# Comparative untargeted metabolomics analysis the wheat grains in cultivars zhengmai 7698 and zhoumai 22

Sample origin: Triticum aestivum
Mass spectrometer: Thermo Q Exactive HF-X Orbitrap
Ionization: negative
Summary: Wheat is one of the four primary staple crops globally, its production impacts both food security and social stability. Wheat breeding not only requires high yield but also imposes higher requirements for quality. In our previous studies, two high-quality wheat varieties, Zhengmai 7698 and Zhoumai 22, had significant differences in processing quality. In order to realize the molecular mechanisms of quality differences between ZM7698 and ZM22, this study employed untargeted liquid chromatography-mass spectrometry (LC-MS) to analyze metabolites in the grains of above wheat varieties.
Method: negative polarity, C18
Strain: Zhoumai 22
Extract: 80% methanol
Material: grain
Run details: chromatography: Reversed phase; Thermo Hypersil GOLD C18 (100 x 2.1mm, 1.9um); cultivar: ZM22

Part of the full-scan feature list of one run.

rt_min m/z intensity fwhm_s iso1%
9.09 685.4819 2.3e6 29 -
9.09 481.1969 1.8e6 5 -
9.09 847.2107 1.6e6 5 -
9.09 404.2416 1.4e6 4 -
9.10 579.2845 8.1e6 6 36
9.10 297.2432 4.5e6 8 20
9.10 557.2729 2.0e6 6 -
9.10 277.2173 1.5e6 9 -
9.10 928.8350 1.4e6 9 -
9.12 588.3310 2.6e6 5 35
9.12 625.3441 2.5e6 8 28
9.13 402.2413 7.0e6 6 22
9.13 579.3384 2.6e6 6 31
9.13 588.2535 2.2e6 5 29
9.13 656.2410 1.6e6 5 -
9.13 376.2857 1.4e6 4 -
9.14 116.9274 4.6e6 100 -
9.15 363.2153 3.0e6 4 22
9.15 594.3026 2.6e6 5 -
9.15 662.2907 1.3e6 4 -
9.16 828.5750 9.1e6 46 50
9.16 121.0283 6.7e6 5 -
9.16 364.2857 1.9e6 6 -
9.16 614.3313 1.8e6 6 24
9.16 407.2029 1.6e6 4 -
9.16 619.2886 1.4e6 6 37
9.17 501.2235 3.5e6 5 21
9.18 1176.2173 1.7e6 4 -
9.19 537.3276 4.0e6 4 -
9.19 702.3119 2.9e6 9 30
9.19 790.5601 2.1e6 4 48
9.19 358.2518 1.7e6 8 -
9.20 564.5772 4.8e6 8 33
9.20 1355.6114 4.7e6 8 -
9.20 459.2963 4.3e6 6 24
9.20 1423.5988 3.4e6 8 -
9.20 564.0979 3.0e6 8 37
9.20 504.5185 2.7e6 6 -
9.20 768.5544 2.2e6 48 -
9.20 722.5067 2.0e6 36 -
9.20 459.2520 1.8e6 6 -
9.20 952.5687 1.8e6 5 54
9.20 812.5121 1.7e6 5 -
9.20 1323.9052 1.6e6 5 71
9.21 634.3239 7.8e6 8 14
9.21 1288.6275 5.4e6 8 46
9.21 564.0724 4.2e6 6 -
9.21 531.3168 2.7e6 6 38
9.21 630.3083 2.3e6 7 48
9.21 504.0915 2.1e6 6 33
9.21 141.0822 2.0e6 7 -
9.21 120.5188 1.8e6 5 -
9.21 1347.9041 1.8e6 6 72
9.21 141.0857 1.7e6 6 -
9.21 581.3206 1.4e6 7 -
9.22 505.2576 7.6e6 6 24
9.22 224.0688 3.1e6 6 -
9.22 120.4073 3.0e6 5 -
9.22 622.2896 2.6e6 8 49
9.22 1023.6418 2.2e6 5 73
9.22 608.3579 2.0e6 6 45
9.22 120.4101 1.4e6 5 -
9.23 469.2571 4.6e6 6 30
9.23 770.6151 3.8e6 30 46
9.23 221.7165 2.2e6 5 -
9.23 415.2255 1.8e6 7 -
9.23 567.2948 1.7e6 5 -
9.23 281.2393 1.5e6 5 -
9.23 242.0797 1.5e6 5 -
9.23 343.1891 1.5e6 6 -
9.23 313.0785 1.4e6 7 -
9.23 1287.6238 8.7e6 7 -
9.23 565.2817 3.0e6 7 -
9.23 221.7111 2.3e6 3 -
9.23 418.2575 2.3e6 5 -
9.23 564.2488 2.2e6 6 -
9.23 224.0271 1.8e6 5 -
9.23 373.0453 1.8e6 4 -
9.23 654.6043 1.7e6 8 -
9.23 299.0263 1.6e6 6 -
9.23 694.2884 1.6e6 8 -
9.23 299.2592 1.4e6 3 -
9.24 121.0283 6.5e6 3 12
9.24 239.0594 4.9e6 7 -
9.24 572.2966 3.4e6 9 -
9.24 1114.6213 3.4e6 5 63
9.24 165.0399 3.2e6 16 -
9.24 363.2542 2.2e6 6 -
9.24 149.0085 2.0e6 16 -
9.24 1244.7265 1.7e6 5 62
9.25 663.2768 7.3e6 5 30
9.25 275.2017 2.7e6 8 -
9.25 157.0109 2.1e6 213 -
9.25 1424.6025 2.0e6 8 -
9.25 397.1353 1.6e6 6 -
9.25 1345.8912 1.5e6 9 88
9.25 1491.5861 1.5e6 8 78
9.26 1356.6151 3.5e6 8 36
9.26 793.3852 2.6e6 4 34
9.26 690.2767 1.5e6 9 -
9.26 342.2648 1.4e6 4 -
9.27 821.5450 4.9e6 16 55
9.27 731.2643 1.9e6 4 -
9.27 395.2203 1.5e6 6 -
9.28 904.2684 8.7e6 10 42
9.28 121.0283 7.0e6 3 -
9.28 972.2555 6.7e6 6 42
9.28 1040.2429 4.8e6 6 38
9.28 721.5032 3.9e6 40 -
9.28 1108.2301 3.7e6 6 34
9.28 455.3166 2.4e6 6 -
9.28 457.2960 1.3e6 11 -
9.29 469.3323 4.1e6 5 33
9.29 395.2914 3.1e6 4 23
9.29 1176.2173 2.5e6 6 43
9.29 951.5261 1.4e6 5 85
9.30 339.2328 8.6e6 4 28
9.30 130.9430 4.9e6 4 -
9.31 453.2014 3.0e6 9 28
9.31 391.3218 2.3e6 7 28
9.32 971.6109 4.0e6 3 55
9.33 588.2535 8.6e6 5 34
9.33 656.2410 6.3e6 5 29
9.33 724.2286 4.1e6 5 27
9.33 389.2465 3.5e6 5 24
9.33 792.2158 2.3e6 5 30
9.33 860.2035 1.9e6 5 36
9.33 1094.5932 1.4e6 5 57
9.34 478.2940 7.2e6 5 27
9.34 1026.6056 4.1e6 5 43
9.34 983.1850 1.8e6 7 39
9.34 982.5414 1.8e6 4 53
9.34 465.3403 1.4e6 16 -
9.35 847.2107 4.4e6 7 36
9.35 390.3014 1.7e6 5 -
9.35 947.6104 1.6e6 4 56
9.35 546.2821 1.4e6 5 -
9.35 1059.6641 1.4e6 5 54
9.36 779.2233 7.3e6 6 34
9.36 269.0457 2.1e6 4 -
9.36 507.4847 1.8e6 8 28
9.36 507.0710 1.7e6 5 -
9.37 676.3061 6.9e6 6 35
9.37 744.2937 4.8e6 7 26
9.37 1002.6062 3.4e6 3 37
9.37 812.2811 3.1e6 7 39
9.37 915.1983 2.9e6 7 39
9.37 948.2551 1.8e6 8 -
9.37 116.9197 1.5e6 16 -
9.37 565.2323 1.5e6 6 -
9.37 530.3020 1.4e6 6 -
9.37 552.3307 1.3e6 6 -
9.38 491.3227 4.7e6 5 25
9.38 880.2685 2.8e6 7 30
9.39 445.3688 9.4e6 12 31
9.39 471.3117 5.6e6 5 30
9.39 466.2939 4.5e6 5 24
9.39 239.2014 4.5e6 6 16
9.39 1016.2428 1.6e6 6 38
9.39 427.2849 1.4e6 5 -
9.40 297.2434 9.8e6 6 22
9.40 116.9273 8.7e6 19 -
9.40 582.8809 4.7e6 13 -
9.40 152.9948 4.2e6 6 -
9.40 727.1687 2.2e6 5 37
9.40 586.2381 1.4e6 5 -
9.40 383.2918 1.4e6 4 -
9.41 496.2683 7.5e6 5 29
9.41 130.9431 6.5e6 14 -
9.41 310.9310 5.8e6 20 -
9.41 591.1933 5.4e6 6 28
9.41 563.3438 4.4e6 5 -
9.41 607.4222 4.1e6 11 -
9.41 132.9224 3.2e6 18 -
9.41 465.3117 2.9e6 4 32
9.41 518.2500 2.8e6 5 23
9.41 365.2309 2.6e6 5 23
9.41 860.8478 2.6e6 12 -
9.41 786.8431 1.6e6 12 -
9.41 409.2362 1.5e6 6 -
9.41 795.1556 1.4e6 6 -
9.42 569.2117 4.3e6 6 29
9.42 659.1812 3.5e6 6 26
9.42 369.2047 2.7e6 5 18
9.43 571.2891 9.1e6 6 30
9.43 453.9263 2.6e6 13 -
9.43 928.8353 1.4e6 13 -
9.44 239.0711 2.5e6 9 -
9.44 299.2591 2.3e6 5 19
9.44 782.4967 2.3e6 22 57
9.44 312.2545 2.2e6 5 -
9.44 443.3170 1.7e6 5 30
9.46 473.2913 3.3e6 5 35
9.46 894.5485 3.0e6 19 -
9.47 531.3179 1.6e6 4 -
9.47 495.2731 1.6e6 5 -
9.47 441.3010 1.5e6 12 -
9.48 439.2490 4.9e6 5 32
9.48 407.2023 4.0e6 5 22
9.48 475.1903 3.0e6 5 30
9.48 543.1777 2.3e6 5 -
9.48 989.6059 1.5e6 12 53
9.49 631.4949 3.6e6 4 44
9.49 389.2464 3.2e6 5 31
9.49 571.4345 2.1e6 4 30
9.49 889.1054 1.8e6 6 39
9.49 611.1375 1.7e6 6 32
9.50 295.1890 8.2e6 5 16
9.50 617.1548 8.2e6 6 32
9.50 577.4241 7.3e6 4 37
9.50 685.1425 6.2e6 6 30
9.50 407.1753 5.9e6 5 23
9.50 645.4117 5.0e6 4 35
9.50 753.1298 4.4e6 6 28
9.50 713.3993 4.0e6 4 52
9.50 781.3866 3.8e6 4 41
9.50 449.3250 3.6e6 12 -
9.50 821.1178 3.2e6 6 33
9.50 323.2227 3.0e6 5 19
9.50 475.1626 2.7e6 5 22
9.50 849.3742 2.7e6 5 44
9.50 431.1638 2.2e6 5 -
9.50 527.4084 2.0e6 4 35
9.50 363.1766 1.8e6 5 -
9.50 543.1506 1.8e6 6 -
9.50 917.3618 1.7e6 4 52
9.50 357.1597 1.5e6 5 -
9.51 410.2735 2.6e6 4 24
9.51 499.1515 2.5e6 5 -
9.51 731.3712 1.4e6 4 38
9.51 663.3823 1.4e6 3 -
9.52 327.2905 2.8e6 5 19
9.52 340.2849 1.8e6 5 25
9.53 567.1394 1.6e6 6 -
9.53 895.5517 1.6e6 22 -
9.53 635.1268 1.4e6 6 -
9.54 447.2520 1.9e6 6 28
9.55 455.3168 1.5e6 5 31
9.56 546.2816 7.5e6 5 28
9.56 459.3118 6.4e6 5 29
9.56 619.2480 3.1e6 5 25
9.56 453.2818 2.7e6 6 17
9.56 614.2694 2.2e6 5 32
9.56 682.2567 1.7e6 4 39
9.56 413.3272 1.4e6 6 31
9.56 962.5349 1.3e6 19 52
9.57 551.2605 8.9e6 5 27
9.57 767.5428 2.6e6 35 -
9.57 687.2355 2.2e6 4 32
9.57 366.1248 2.0e6 8 29
9.57 755.2230 1.3e6 5 -
9.57 634.3345 4.0e6 5 34
9.57 326.2699 3.5e6 5 20
9.57 702.3217 2.3e6 4 38
9.58 395.3165 5.8e6 6 19
9.58 630.3775 1.9e6 6 51
9.59 766.5394 5.1e6 33 -
9.59 623.2724 2.2e6 6 29
9.59 978.6050 1.5e6 4 72
9.60 397.3322 7.0e6 6 27
9.60 517.3376 3.4e6 5 26
9.60 540.1038 2.9e6 7 66
9.60 548.2972 2.6e6 8 32
9.60 224.0689 2.4e6 7 -
9.60 1061.6787 2.3e6 4 56
9.60 465.3201 1.9e6 7 32
9.60 221.7137 1.3e6 10 -
9.61 530.3021 7.2e6 6 33
9.61 409.2361 5.7e6 6 22
9.61 481.2591 4.3e6 6 25
9.61 662.4038 2.3e6 6 33
9.61 598.2891 2.1e6 8 25
9.61 1480.9424 1.9e6 9 103
9.61 1321.8910 1.8e6 6 83
9.62 1171.6376 9.8e6 6 65
9.62 1239.6246 6.4e6 6 64
9.62 1307.6114 4.9e6 6 51
9.62 1443.5868 1.7e6 6 75
9.62 606.3081 1.6e6 6 -
9.62 265.2172 1.3e6 6 -
9.63 446.2889 4.4e6 5 26
9.63 1375.5984 3.4e6 6 65
9.63 435.2515 1.4e6 7 -
9.63 666.2779 1.3e6 9 -
9.64 680.6201 5.2e6 6 46
9.64 323.2591 2.4e6 5 -
9.64 221.7189 1.4e6 7 -
9.65 337.2056 7.9e6 6 22
9.65 121.0284 7.6e6 51 -
9.65 948.2556 7.5e6 8 32
9.65 1084.2299 4.0e6 8 37
9.65 457.3326 2.8e6 4 40
9.66 1016.2431 5.8e6 8 35
9.66 1053.5987 3.9e6 15 62
9.66 522.2843 3.2e6 6 40
9.66 1152.2170 2.9e6 8 -
9.66 540.0883 1.9e6 7 -
9.66 1220.2043 1.9e6 8 38
9.66 327.2905 1.7e6 5 -
9.66 417.3377 1.4e6 5 -
9.66 988.6211 1.4e6 14 -
9.66 449.3117 1.3e6 4 -
9.67 471.3118 5.6e6 6 34
9.67 299.2592 1.6e6 5 -
9.69 345.2047 4.6e6 5 -
9.70 407.1877 1.6e6 10 -
9.71 297.2435 7.9e6 6 19
9.72 365.2311 1.7e6 5 -
9.73 321.2047 9.4e6 9 20
9.73 525.1673 4.1e6 7 21
9.73 457.1797 3.1e6 7 24
9.73 389.1923 2.4e6 8 -
9.73 383.1755 2.0e6 8 -
9.73 797.1181 1.7e6 7 30
9.73 377.2101 1.5e6 6 -
9.74 593.1548 2.6e6 8 24
9.74 661.1425 2.3e6 7 32
9.75 729.1302 2.1e6 8 27
9.76 707.2647 4.6e6 5 31
9.76 775.2521 3.9e6 5 29
9.76 457.3330 2.7e6 6 -
9.77 447.2520 5.4e6 6 26
9.77 843.2396 2.3e6 5 30
9.77 927.5229 1.7e6 8 50
9.78 597.3051 6.0e6 5 27
9.78 437.1924 2.6e6 5 35
9.78 505.1801 2.1e6 5 33
9.78 911.2272 1.4e6 4 41
9.79 369.2049 9.7e6 5 24
9.79 890.5410 1.7e6 5 50
9.80 370.2963 3.1e6 6 23
9.80 455.2810 1.8e6 5 -
9.80 318.9521 1.5e6 19 -
9.80 463.2085 1.3e6 4 -
9.81 395.2204 7.5e6 5 24
9.81 551.2008 2.9e6 6 29
9.81 619.1881 2.1e6 7 35
9.81 770.3096 1.8e6 8 -
9.81 352.2857 1.5e6 6 -
9.81 687.1763 1.5e6 6 -
9.81 426.9235 1.3e6 19 -
9.82 130.9431 8.0e6 4 -
9.83 353.2484 2.4e6 5 -
9.83 510.8817 2.1e6 17 -
9.83 631.4950 1.9e6 5 53
9.83 446.3769 1.9e6 6 -
9.83 583.4945 1.7e6 5 -
9.83 630.8861 1.5e6 13 -
9.83 838.2968 1.3e6 8 -
9.84 441.3010 6.4e6 5 32
9.84 337.3114 2.4e6 6 -
9.84 367.2640 2.2e6 5 31
9.84 460.3039 1.7e6 6 48
9.84 412.1925 1.5e6 8 -
9.85 634.3343 6.2e6 8 28
9.85 281.2485 5.1e6 8 23
9.85 702.3220 3.0e6 8 34
9.85 299.2591 2.4e6 5 -
9.85 227.2014 1.8e6 8 -
9.85 906.2840 1.4e6 9 -
9.86 313.2750 9.7e6 6 23
9.86 365.2463 9.1e6 6 24
9.86 754.5034 8.6e6 6 42
9.86 152.9948 4.6e6 6 -
9.86 936.5747 2.9e6 4 49
9.86 662.4042 2.2e6 6 -
9.86 630.3778 1.8e6 6 49
9.86 429.3381 1.7e6 5 -
9.87 459.3121 7.4e6 5 19
9.87 446.9061 5.6e6 20 -
9.87 697.4819 4.1e6 7 48
9.87 112.9704 3.9e6 10 -
9.87 1004.6212 3.2e6 4 54
9.87 459.3482 2.2e6 6 29
9.87 495.3097 2.2e6 5 45
9.87 326.2695 2.2e6 6 -
9.87 978.7442 1.9e6 7 -
9.87 842.5946 1.8e6 6 53
9.88 619.2482 6.2e6 9 26
9.88 477.2239 4.6e6 6 22
9.88 687.2356 4.4e6 7 -
9.88 221.7205 1.7e6 7 -
9.88 562.8989 1.7e6 12 -
9.88 438.2986 1.7e6 5 -
9.88 367.2853 1.4e6 5 -
9.88 793.8640 1.4e6 11 -
9.89 387.2906 8.8e6 5 26
9.89 378.9184 7.7e6 21 -
9.89 455.3167 7.1e6 5 34
9.89 265.1479 5.5e6 14 13
9.89 510.2918 2.5e6 6 -
9.89 283.2643 2.5e6 6 -
9.89 755.2233 2.3e6 8 37
9.89 411.3265 2.0e6 3 -
9.89 417.3379 1.8e6 6 -
9.89 823.2108 1.8e6 8 28
9.89 294.9533 1.4e6 22 -
9.90 589.9013 3.5e6 14 43
9.90 343.2653 3.5e6 4 24
9.90 131.9432 1.4e6 17 -
